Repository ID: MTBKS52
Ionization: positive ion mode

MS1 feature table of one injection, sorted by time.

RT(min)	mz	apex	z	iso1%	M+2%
18.14	270.881	9.1e0	-	-	-
18.14	423.729	8.1e0	-	-	-
18.15	490.693	1.5e1	-	-	-
18.15	455.740	1.5e1	-	-	-
18.15	185.916	1.3e1	-	-	-
18.15	174.947	1.1e1	-	-	-
18.16	503.733	9.1e0	-	-	-
18.16	104.962	6.1e0	-	-	-
18.16	159.969	5.2e1	-	-	-
18.16	410.756	2.4e1	-	-	-
18.16	108.966	8.1e0	-	-	-
18.17	311.841	1.2e1	-	-	-
18.17	134.479	9.1e0	-	-	-
18.18	414.719	4.8e1	-	-	-
18.18	115.972	4.6e1	-	-	-
18.18	140.962	1.8e1	-	-	-
18.18	110.528	1.2e1	-	-	-
18.18	153.940	1.2e1	-	-	-
18.18	564.610	8.5e0	-	-	-
18.18	105.968	5.1e0	-	-	-
18.18	323.852	5.1e0	-	-	-
18.19	416.733	1.2e1	-	-	-
18.20	338.827	3.8e1	-	-	-
18.20	144.941	1.8e1	-	-	-
18.21	118.944	1.1e1	-	-	-
18.21	285.880	1.1e1	-	-	-
18.21	539.652	5.1e0	-	-	-
18.21	534.636	5.1e0	-	-	-
18.21	293.832	4.9e1	-	-	-
18.21	131.977	1.3e1	-	-	-
18.21	377.764	7.1e0	-	-	-
18.21	103.964	7.1e0	-	-	-
18.22	310.840	3.9e1	-	-	-
18.22	100.511	1.7e1	-	-	-
18.23	126.972	2.0e1	-	-	-
18.23	481.687	7.1e0	-	-	-
18.23	110.523	6.1e0	-	-	-
18.24	414.725	3.6e1	-	-	-
18.24	156.972	1.7e1	-	-	-
18.24	131.938	7.6e0	-	-	-
18.24	100.963	7.1e0	-	-	-
18.24	235.936	5.1e0	-	-	-
18.25	144.937	2.3e1	-	-	-
18.25	238.937	1.6e1	-	-	-
18.25	133.974	7.1e0	-	-	-
18.26	453.757	1.6e1	-	-	-
18.26	147.969	1.1e1	-	-	-
18.26	223.905	9.1e0	-	-	-
18.26	409.779	8.1e0	-	-	-
18.27	112.020	1.2e1	-	-	-
18.27	100.933	1.1e1	-	-	-
18.27	139.020	9.6e0	-	-	-
18.27	486.730	5.1e0	-	-	-
18.27	338.822	3.1e1	-	-	-
18.27	455.741	8.1e0	-	-	-
18.28	103.959	8.1e0	-	-	-
18.29	235.866	1.4e1	-	-	-
18.29	137.970	1.1e1	-	-	-
18.29	203.391	6.1e0	-	-	-
18.30	146.939	1.9e1	-	-	-
18.30	107.953	6.1e0	-	-	-
18.31	414.716	2.9e1	-	-	-
18.31	111.024	2.7e1	-	-	-
18.31	118.947	2.5e1	-	-	-
18.31	339.854	1.0e1	-	-	-
18.32	115.970	3.6e1	-	-	-
18.32	575.610	7.1e0	-	-	-
18.32	275.888	2.0e1	-	-	-
18.32	124.962	7.1e0	-	-	-
18.33	303.880	1.4e1	-	-	-
18.33	386.806	9.1e0	-	-	-
18.35	118.950	3.2e1	-	-	-
18.35	234.936	3.0e1	-	-	-
18.35	165.444	2.1e1	-	-	-
18.35	129.958	1.0e1	-	-	-
18.36	131.976	1.4e1	-	-	-
18.36	125.965	1.1e1	-	-	-
18.37	143.961	4.6e1	-	-	-
18.37	114.970	4.4e1	-	-	-
18.37	149.948	1.0e1	-	-	-
18.38	293.828	2.1e1	-	-	-
18.38	265.857	5.0e0	-	-	-
18.38	186.952	4.2e1	-	-	-
18.38	140.960	1.6e1	-	-	-
18.39	142.825	4.7e0	-	-	-
18.41	398.755	4.5e0	-	-	-
18.42	159.972	3.3e1	-	-	-
18.42	111.974	2.9e1	-	-	-
18.43	191.934	7.1e0	-	-	-
18.43	102.099	5.1e0	-	-	-
18.43	117.939	3.6e1	-	-	-
18.43	146.938	2.3e1	-	-	-
18.44	143.964	4.5e1	-	-	-
18.45	445.722	5.1e0	-	-	-
18.46	416.716	8.1e0	-	-	-
18.47	131.977	6.0e0	-	-	-
18.48	107.951	1.4e1	-	-	-
18.49	193.920	4.5e1	-	-	-
18.49	234.858	5.1e0	-	-	-
18.49	262.855	1.5e1	-	-	-
